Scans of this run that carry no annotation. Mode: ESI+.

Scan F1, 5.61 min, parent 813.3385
109.069 10
119.082 21
133.100 14
143.088 16
145.097 9
151.111 11
155.084 14
159.083 9
234.030 9
251.177 20
300.089 10
311.159 9
365.133 14
492.267 12
573.274 11
717.112 9
732.359 10
813.349 100

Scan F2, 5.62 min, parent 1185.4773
143.084 12
145.101 13
219.116 14
503.280 16
585.277 13
825.366 18
826.360 12
885.399 15
945.394 12
1005.429 23
1006.427 14
1065.447 17
1066.445 12
1125.471 13
1180.524 20
1181.527 14
1182.546 12
1185.494 100

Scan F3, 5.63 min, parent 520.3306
98.980 6
104.106 23
105.031 17
117.088 7
124.999 27
129.053 4
163.074 30
184.072 35
185.076 5
215.161 4
222.117 5
252.148 5
265.101 6
266.107 5
502.333 11
503.335 6
507.490 6
520.338 100

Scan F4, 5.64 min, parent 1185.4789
299.169 12
503.276 17
563.299 14
645.310 12
765.330 18
885.384 29
945.403 15
946.399 12
964.407 16
1005.425 26
1006.427 23
1065.437 13
1066.450 21
1125.474 13
1126.463 14
1180.534 15
1181.529 21
1185.487 100

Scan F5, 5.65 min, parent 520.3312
104.106 14
105.031 3
105.112 2
117.091 6
124.998 6
148.117 3
163.075 13
184.072 23
185.073 5
221.119 4
239.127 2
253.146 2
498.492 2
501.314 3
502.321 7
503.221 2
507.499 4
520.338 100

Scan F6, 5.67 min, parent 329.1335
95.087 7
105.033 45
106.040 8
119.049 31
149.059 100
150.062 7
151.076 7
153.001 8
160.994 8
163.076 29
164.077 10
189.003 8
226.248 8
247.028 7
257.247 11
285.272 10
286.269 11
293.204 13

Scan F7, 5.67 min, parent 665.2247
115.078 7
143.070 5
149.062 9
153.089 6
156.143 6
201.998 5
206.124 5
337.103 42
341.198 5
351.118 100
352.119 15
353.127 7
355.172 5
456.227 6
463.197 6
606.265 8
662.373 8
663.388 9

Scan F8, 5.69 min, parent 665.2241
95.042 6
97.106 7
189.088 6
245.064 7
293.162 6
317.135 6
337.102 100
338.104 11
339.108 6
351.120 82
352.123 34
365.123 8
383.145 6
391.259 6
396.032 6
413.252 6
473.488 7
588.761 6

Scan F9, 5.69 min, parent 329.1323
91.053 13
105.032 31
111.078 7
119.049 39
119.068 7
121.061 8
149.012 8
149.059 100
150.059 8
163.075 51
166.169 7
219.208 9
249.214 7
256.103 8
285.276 9
288.912 8
297.248 9
327.080 10

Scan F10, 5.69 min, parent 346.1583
85.916 6
91.054 11
105.032 23
105.068 7
106.036 8
119.048 28
119.083 6
121.059 6
149.058 53
150.061 7
163.072 100
164.078 16
165.087 6
219.213 6
253.216 7
265.210 6
280.264 6
305.156 7

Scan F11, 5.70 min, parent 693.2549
91.059 9
105.027 9
108.087 9
125.002 8
227.092 9
233.136 9
278.067 10
315.195 9
337.090 8
349.206 10
351.119 100
351.230 9
352.121 16
365.136 94
366.139 38
367.137 9
368.091 10
625.324 9

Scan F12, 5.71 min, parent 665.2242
97.098 4
128.052 5
139.103 4
186.101 4
253.068 5
314.204 4
336.153 4
337.104 61
338.104 20
351.120 100
352.122 29
353.127 9
354.218 4
365.133 4
371.210 6
409.220 5
486.332 5
663.374 5

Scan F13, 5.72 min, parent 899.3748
117.069 7
125.099 6
155.083 9
179.090 7
208.117 7
216.956 5
249.153 7
277.190 6
337.220 12
338.220 5
377.214 6
422.171 6
481.949 5
539.255 9
599.276 9
779.335 5
818.382 7
899.387 100

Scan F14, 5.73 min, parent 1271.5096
231.134 11
273.162 12
351.208 12
470.272 10
530.284 12
589.313 12
731.358 12
851.382 15
852.400 10
971.434 13
1031.436 16
1091.456 17
1092.477 14
1151.491 21
1152.479 16
1211.501 11
1212.509 21
1271.524 100

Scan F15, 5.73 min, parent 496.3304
98.983 17
124.998 25
125.098 11
143.106 9
176.011 11
183.105 12
184.073 100
185.072 9
226.048 13
259.125 8
261.102 10
328.192 10
334.085 10
361.193 10
449.087 9
480.340 10
494.237 11
496.337 33

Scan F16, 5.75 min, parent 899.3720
93.068 70
107.084 38
145.102 73
164.982 40
184.121 57
190.071 40
192.099 44
201.125 40
207.109 40
211.075 43
236.161 46
277.190 87
337.220 60
398.231 44
480.243 48
599.296 100
683.416 41
895.537 60

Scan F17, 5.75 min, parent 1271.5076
250.166 60
259.150 52
469.272 44
529.296 67
851.388 47
911.406 52
971.416 49
1031.441 44
1032.448 53
1091.466 100
1092.472 59
1151.491 77
1152.486 44
1211.512 85
1212.512 57
1213.539 57
1266.542 44
1267.562 49

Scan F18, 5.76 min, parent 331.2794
105.031 13
106.035 3
149.058 100
150.065 9
279.233 4

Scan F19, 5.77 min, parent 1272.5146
145.096 25
186.128 26
233.133 30
247.147 31
325.186 29
791.366 31
971.427 26
1031.444 51
1091.472 80
1092.490 42
1094.485 30
1151.478 97
1152.495 48
1154.493 27
1211.501 38
1212.526 32
1267.580 29
1272.527 100

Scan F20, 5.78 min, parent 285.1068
103.073 6
105.033 61
118.092 6
121.103 7
125.131 9
135.114 11
137.054 6
163.074 100
164.078 14
179.081 6
187.166 5
206.198 6
213.953 6
215.196 10
216.201 6
235.206 10
265.253 8
269.215 11

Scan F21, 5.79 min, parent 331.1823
105.032 22
106.030 4
107.091 3
149.010 5
149.059 100
150.063 18
151.067 7
249.217 5
274.261 4
277.106 5
277.260 4
278.257 4
289.151 8
290.171 4
291.181 4
308.056 4
329.204 6
331.186 39

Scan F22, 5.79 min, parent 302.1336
105.034 46
106.034 4
163.074 100
164.077 15

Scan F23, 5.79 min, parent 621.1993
165.013 4
181.058 4
247.172 4
248.916 4
283.189 4
307.088 7
325.102 5
335.219 5
337.103 100
338.104 23
339.104 6
342.963 4
345.192 4
359.031 4
393.973 6
417.271 4
461.179 4
472.196 4

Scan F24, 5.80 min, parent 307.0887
93.070 9
105.032 34
108.023 11
111.048 11
135.079 13
135.119 9
149.096 13
151.112 10
153.094 18
163.074 100
164.077 17
165.092 11
179.101 27
194.122 9
257.076 11
263.200 22
291.194 70
292.194 14

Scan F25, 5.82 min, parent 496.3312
98.985 6
104.105 30
125.001 11
129.074 5
161.095 6
169.127 5
184.071 16
202.037 5
227.134 6
235.105 5
237.173 5
276.154 5
291.185 5
459.337 7
477.308 7
478.323 11
494.290 5
496.338 100

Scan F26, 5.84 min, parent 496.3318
98.981 2
104.105 11
105.033 2
105.108 2
124.998 10
133.086 1
184.072 18
185.078 1
197.130 1
203.095 1
215.062 1
227.128 1
258.108 2
453.869 1
478.327 7
493.314 2
494.248 1
496.339 100

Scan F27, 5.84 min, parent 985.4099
117.069 16
130.081 9
143.087 9
145.098 12
157.099 10
179.083 13
192.102 9
195.112 14
286.252 9
303.207 12
363.233 15
423.273 10
483.267 10
518.315 9
625.292 10
626.324 9
982.472 13
985.423 100

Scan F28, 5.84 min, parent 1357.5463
170.108 8
206.101 13
429.231 9
495.287 12
685.210 8
997.451 9
1057.463 8
1117.468 17
1177.491 9
1237.522 37
1238.529 32
1239.541 17
1297.540 17
1298.544 26
1299.551 14
1300.571 9
1352.630 11
1357.564 100

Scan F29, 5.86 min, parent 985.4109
93.068 6
181.106 10
205.104 7
363.226 6
415.985 7
425.249 10
543.762 7
565.281 10
625.291 7
686.322 10
724.357 8
745.326 10
805.354 7
904.420 7
905.442 9
981.460 14
983.464 8
985.424 100

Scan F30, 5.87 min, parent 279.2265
95.084 30
107.084 10
109.101 9
121.099 23
123.115 45
131.085 10
135.114 14
137.130 24
139.107 9
149.097 8
149.132 10
167.107 10
173.128 11
191.143 9
201.159 9
223.165 9
262.222 14
279.230 100

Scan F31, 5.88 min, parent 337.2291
95.094 17
97.968 13
105.031 27
155.039 18
164.082 17
177.088 13
184.016 15
187.155 16
200.027 16
213.171 14
239.127 14
257.249 21
305.184 13
321.099 18
321.170 16
335.221 24
337.231 100

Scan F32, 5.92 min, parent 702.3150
105.032 12
163.075 39
164.077 4
343.152 16
344.157 4
365.135 100

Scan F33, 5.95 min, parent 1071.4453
143.084 8
169.101 6
171.115 10
179.090 9
194.101 8
244.128 7
277.189 7
389.245 12
629.328 8
711.325 13
712.330 9
831.372 10
832.370 7
891.392 11
991.456 7
1066.505 13
1067.503 9
1071.458 100

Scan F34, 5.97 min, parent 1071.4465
106.073 8
156.083 7
231.111 7
329.224 7
389.240 8
449.271 8
471.244 6
509.285 6
651.312 6
711.336 7
771.353 7
772.361 7
989.461 6
1067.504 17
1068.489 11
1068.512 13
1069.547 9
1071.456 100

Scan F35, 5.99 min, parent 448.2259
105.033 67
145.101 8
149.057 49
150.061 15
163.074 100
164.080 8
177.092 6
185.132 8
194.086 6
195.140 8
199.134 8
233.191 11
277.002 9
277.220 6
387.242 6
392.176 7
397.250 7
428.194 8

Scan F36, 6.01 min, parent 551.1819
105.032 24
106.033 5
119.044 4
125.091 4
141.108 4
149.059 100
150.061 25
151.064 4
163.073 14
193.084 64
341.097 14
342.107 6
351.136 6
385.130 11
386.127 5
527.000 12
548.358 4
549.335 4

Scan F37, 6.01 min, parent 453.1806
109.100 10
121.063 13
133.084 14
142.118 10
155.096 9
165.091 15
177.088 19
188.100 17
221.137 12
232.124 10
239.145 10
358.700 10
389.217 13
405.158 10
423.170 13
445.775 12
447.290 10
453.185 100

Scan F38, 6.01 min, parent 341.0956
105.032 53
117.068 4
123.117 4
129.067 5
133.084 5
149.065 5
163.073 100
164.075 10
165.087 4
223.075 4
257.225 5
279.229 5
295.140 4
296.173 4
307.195 4
310.224 4
313.042 4
339.170 4

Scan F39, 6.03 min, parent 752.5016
121.099 34
133.087 25
144.090 24
219.119 28
233.191 48
278.225 35
279.159 29
304.181 32
311.212 26
393.264 24
409.245 34
420.225 24
424.733 32
425.188 25
578.264 27
624.360 27
634.792 26
735.483 100

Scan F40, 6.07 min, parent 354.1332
105.033 33
121.064 7
152.014 8
163.073 37
164.077 7
200.047 7
201.080 7
222.049 7
253.084 9
263.091 6
281.102 6
286.057 7
293.118 14
294.120 7
294.147 7
335.249 7
352.174 6
354.137 100

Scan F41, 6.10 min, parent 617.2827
105.032 25
123.043 31
129.049 34
177.086 34
178.092 39
185.007 23
245.132 25
245.160 27
274.174 27
324.263 39
362.123 24
377.156 25
379.196 43
438.353 100
439.355 29
444.737 23
507.236 37
600.412 59

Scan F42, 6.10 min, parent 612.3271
101.057 11
105.032 27
129.053 11
177.090 100
178.093 15
201.115 14
202.117 9
273.167 43
377.193 41
378.196 10
379.205 12
401.218 35
402.221 13
473.275 16
505.238 11
577.301 20
595.309 32
596.310 17

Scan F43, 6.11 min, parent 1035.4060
105.032 10
163.074 11
351.127 12
369.138 16
370.140 9
387.150 23
388.150 10
405.160 32
423.170 21
571.235 13
589.243 9
693.275 100
693.767 7
694.278 38
695.281 18
696.272 9
711.289 15
1035.417 15

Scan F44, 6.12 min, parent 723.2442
381.110 100
382.113 23
383.109 16

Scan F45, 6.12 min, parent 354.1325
105.033 43
106.036 12
163.075 25
164.078 8
176.148 6
185.121 8
222.059 7
253.087 7
291.051 6
293.124 8
305.071 6
313.091 7
314.183 7
321.245 6
331.192 6
333.192 6
338.062 6
354.138 100

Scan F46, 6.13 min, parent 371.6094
105.032 100
106.035 6
163.074 76
164.076 10
168.995 4
169.989 3
203.008 3
212.987 6
238.007 5
293.046 3
295.044 4
297.035 5
309.095 11
311.056 4
312.110 4
313.055 4
315.050 4
369.112 5

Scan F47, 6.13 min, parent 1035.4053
105.034 10
163.078 14
351.132 19
369.140 20
387.145 26
388.157 10
405.159 38
406.159 14
423.175 11
440.266 9
509.189 13
553.218 10
571.239 13
589.263 13
693.272 100
694.282 66
695.271 12
711.285 30

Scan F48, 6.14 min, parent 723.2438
163.076 5
381.109 100
381.303 3
382.111 34
383.110 15

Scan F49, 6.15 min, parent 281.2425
97.102 22
109.100 31
121.099 26
125.133 33
133.099 36
135.115 29
147.115 24
149.134 26
151.109 26
161.132 29
165.126 40
189.161 29
193.158 21
207.173 25
221.224 21
245.225 97
246.223 32
263.234 100

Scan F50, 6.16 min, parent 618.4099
95.048 14
95.071 13
98.096 12
120.079 18
126.092 10
138.091 33
145.103 16
321.240 21
322.251 17
334.154 14
365.130 9
438.356 100
439.359 37
440.360 12
456.367 25
457.375 26
600.404 38
601.423 23

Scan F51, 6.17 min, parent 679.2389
337.104 50
338.108 10
365.135 100
366.137 30
367.141 3
677.388 4

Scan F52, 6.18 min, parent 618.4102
108.080 16
138.089 36
317.207 34
318.211 27
321.104 14
321.239 100
322.243 20
334.157 15
337.203 15
402.338 13
408.339 18
438.357 98
439.363 56
440.361 13
456.367 24
457.370 13
600.411 38
601.408 30

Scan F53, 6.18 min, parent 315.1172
95.087 11
105.032 48
111.117 16
123.117 14
124.119 11
125.134 12
135.120 12
149.059 100
150.061 17
151.064 11
151.110 13
161.132 12
182.162 12
245.223 46
263.235 41
279.228 18
313.159 18
313.272 12

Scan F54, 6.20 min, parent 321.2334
108.021 8
111.115 8
124.123 6
133.100 6
136.073 7
139.143 7
141.020 8
197.089 7
236.243 7
259.158 8
263.236 19
264.237 11
275.236 7
281.249 8
282.253 8
303.226 17
319.205 13
321.237 100

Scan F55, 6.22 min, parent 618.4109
94.065 6
112.073 6
138.091 22
317.207 7
319.215 8
321.237 24
322.238 7
337.203 6
408.338 5
420.353 6
438.356 100
439.358 25
440.364 12
456.366 17
457.366 14
600.405 34
601.413 20
602.425 10

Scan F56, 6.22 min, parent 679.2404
105.029 5
158.107 3
317.685 3
319.191 7
337.104 58
337.201 4
338.108 10
339.119 3
360.219 4
365.133 100
366.139 22
367.142 5
677.389 4

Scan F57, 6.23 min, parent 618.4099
126.091 5
138.089 12
156.101 4
337.103 12
338.105 4
402.327 4
408.344 6
420.345 6
438.356 100
439.361 29
440.365 7
443.350 3
456.367 30
457.368 6
600.405 26
601.410 10
602.406 3

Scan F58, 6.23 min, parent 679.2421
111.084 4
184.081 3
197.105 4
317.199 5
337.104 48
338.105 8
363.187 4
365.135 100
366.138 28
367.138 3
394.724 3
424.413 3
520.389 3
563.371 3

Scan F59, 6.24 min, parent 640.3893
121.099 5
151.089 4
153.092 4
163.074 5
245.064 6
248.161 3
331.221 4
342.198 4
343.221 5
353.201 5
365.135 100
366.136 14
397.351 3
419.292 3
457.315 3
461.364 4
561.353 4
625.439 4

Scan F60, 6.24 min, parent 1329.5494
143.084 44
407.276 53
497.285 44
528.317 44
640.402 51
707.376 73
909.431 75
910.430 73
969.431 51
1149.498 49
1150.518 49
1209.533 58
1210.532 100
1211.530 60
1269.564 89
1270.552 96
1325.600 76
1326.615 78

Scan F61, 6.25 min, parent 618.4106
94.064 7
108.081 8
120.080 14
138.090 20
139.093 7
156.102 11
300.289 7
321.238 49
322.239 9
337.103 21
338.104 11
438.354 100
439.359 19
440.363 7
456.367 13
457.368 8
600.414 27
601.414 17

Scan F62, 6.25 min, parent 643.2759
97.027 4
101.064 4
223.131 5
227.123 5
240.017 4
313.964 4
343.217 9
345.235 4
365.133 100
366.137 32
367.146 4
367.248 4
437.172 4
439.240 3
445.215 3
453.348 4
640.402 22
641.410 14

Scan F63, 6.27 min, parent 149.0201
93.033 1
105.032 7
110.005 1
118.072 1
120.847 1
121.028 22
122.030 2
130.008 1
133.027 1
149.022 100

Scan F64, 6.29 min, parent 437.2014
102.092 9
173.101 10
195.011 10
222.993 13
253.073 14
271.086 18
279.054 11
283.082 13
297.061 13
307.141 16
310.682 10
315.080 11
409.178 14
421.298 11
434.748 10
435.272 13
435.303 13
437.205 100

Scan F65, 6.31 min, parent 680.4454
93.062 6
273.156 6
279.152 6
337.101 55
338.103 19
353.210 6
365.135 100
366.139 17
366.228 6
383.123 6
467.391 7
496.420 6
582.401 17
583.399 7
600.398 7
628.451 7
663.451 6
677.457 7

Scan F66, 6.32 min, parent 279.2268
95.083 15
105.067 8
109.101 21
121.027 7
123.114 8
127.115 20
135.115 10
149.023 100
149.132 9
150.027 9
151.147 7
155.141 15
163.146 6
167.111 7
169.122 44
169.815 6
189.124 6
277.211 11

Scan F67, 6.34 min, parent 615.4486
133.087 8
141.105 8
153.129 7
211.176 7
227.135 7
229.083 7
243.020 7
264.905 7
317.199 9
319.225 100
320.225 10
337.103 28
337.835 8
353.191 9
379.148 9
431.087 7
613.345 7
613.468 11

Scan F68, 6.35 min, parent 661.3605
107.085 6
117.089 6
124.997 6
141.089 6
159.045 6
169.106 6
210.157 7
240.991 6
263.232 6
337.096 10
365.133 100
366.133 30
375.690 6
385.281 7
397.374 6
481.378 10
513.779 6
659.345 7

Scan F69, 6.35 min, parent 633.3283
142.080 8
160.118 8
173.129 9
184.073 13
193.104 8
295.154 8
295.683 8
298.157 9
319.225 16
323.265 9
333.141 9
337.101 100
338.105 20
353.200 8
415.304 8
434.238 8
568.271 8
631.410 10

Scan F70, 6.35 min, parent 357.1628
91.053 5
105.034 42
106.034 6
109.061 5
116.052 5
119.048 11
122.074 6
129.019 6
133.027 6
163.074 100
165.163 5
177.090 29
178.098 6
191.048 6
199.056 6
291.045 6
295.191 6
355.279 7

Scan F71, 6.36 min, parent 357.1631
91.052 6
105.033 31
105.069 5
106.034 4
119.047 15
141.098 4
163.075 100
164.075 6
177.088 23
209.049 4
233.152 4
255.267 4
283.260 4
307.285 4
319.241 5
331.308 4
337.240 4
355.286 8

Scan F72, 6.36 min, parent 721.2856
119.088 8
149.104 9
168.068 8
177.088 10
253.223 12
291.232 8
365.133 100
366.141 15
379.150 94
379.208 9
380.156 16
415.236 20
483.745 9
530.264 9
668.440 9
705.484 18
706.476 12
719.475 10

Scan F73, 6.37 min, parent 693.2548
137.131 8
143.106 8
171.116 8
173.046 9
207.102 8
221.054 8
261.110 9
321.213 9
337.103 52
351.238 9
365.126 10
379.150 100
380.157 16
381.151 11
403.266 8
676.231 10
691.356 13
691.401 14

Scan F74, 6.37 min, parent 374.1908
105.032 22
106.036 8
107.965 8
119.047 22
120.051 9
145.012 9
163.074 99
164.077 17
165.089 14
165.128 8
177.089 100
178.092 17
183.135 8
248.242 10
337.101 8
355.304 8
371.728 9
372.230 10

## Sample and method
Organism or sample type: Homo sapiens
Acquired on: maXis
Material: skin swab
Study: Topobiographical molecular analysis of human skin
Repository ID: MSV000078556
